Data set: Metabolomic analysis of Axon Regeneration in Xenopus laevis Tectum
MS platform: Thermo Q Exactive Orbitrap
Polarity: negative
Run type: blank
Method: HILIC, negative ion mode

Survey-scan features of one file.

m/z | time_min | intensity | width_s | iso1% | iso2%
119.0339 | 8.70 | 1.8e3 | 9 | - | -
257.9192 | 8.70 | 1.8e3 | 9 | - | -
196.9466 | 8.70 | 1.7e3 | 11 | - | -
164.9265 | 8.70 | 1.7e3 | 19 | - | -
170.8325 | 8.70 | 1.7e3 | 14 | - | -
137.0082 | 8.70 | 1.6e3 | 6 | - | -
105.9593 | 8.70 | 1.5e3 | 20 | - | -
114.9887 | 8.70 | 1.2e3 | 19 | - | -
272.9319 | 8.70 | 1.1e3 | 17 | - | -
172.8295 | 8.70 | 1.0e3 | 25 | - | -
203.9468 | 8.70 | 9.0e2 | 25 | - | -
168.8747 | 8.70 | 8.6e2 | 25 | - | -
87.7329 | 8.70 | 7.4e2 | 9 | - | -
148.0065 | 8.70 | 5.6e2 | 13 | - | -
126.9348 | 8.70 | 5.6e2 | 19 | - | -
102.9556 | 8.73 | 1.4e4 | 6 | - | -
82.9707 | 8.73 | 1.4e4 | 6 | - | -
105.0182 | 8.73 | 1.0e4 | 6 | - | -
82.9529 | 8.73 | 8.3e3 | 6 | - | -
92.0058 | 8.73 | 7.7e3 | 6 | - | -
158.9902 | 8.73 | 2.9e3 | 13 | - | -
96.9589 | 8.73 | 2.7e3 | 6 | - | -
789.5443 | 8.78 | 7.5e2 | 24 | - | -
128.9585 | 8.89 | 3.7e3 | 8 | - | -
102.9556 | 8.91 | 7.7e3 | 5 | - | -
104.9527 | 8.91 | 2.2e3 | 6 | - | -
87.7275 | 8.91 | 9.5e2 | 35 | - | -
134.8639 | 8.94 | 4.2e3 | 9 | - | -
91.8757 | 8.97 | 5.2e2 | 50 | - | -
134.8640 | 8.99 | 1.2e4 | 6 | - | -
82.9707 | 8.99 | 1.1e4 | 9 | - | -
92.0058 | 8.99 | 7.1e3 | 11 | - | -
82.9529 | 8.99 | 6.7e3 | 11 | - | -
384.9358 | 8.99 | 3.4e3 | 13 | - | -
247.8903 | 8.99 | 1.4e3 | 14 | - | -
296.8905 | 8.99 | 1.0e3 | 13 | - | -
186.1031 | 8.99 | 9.6e2 | 18 | - | -
272.9593 | 8.99 | 7.8e2 | 13 | - | -
789.5860 | 8.99 | 5.9e2 | 8 | - | -
70.6138 | 8.99 | 2.8e2 | 18 | - | -
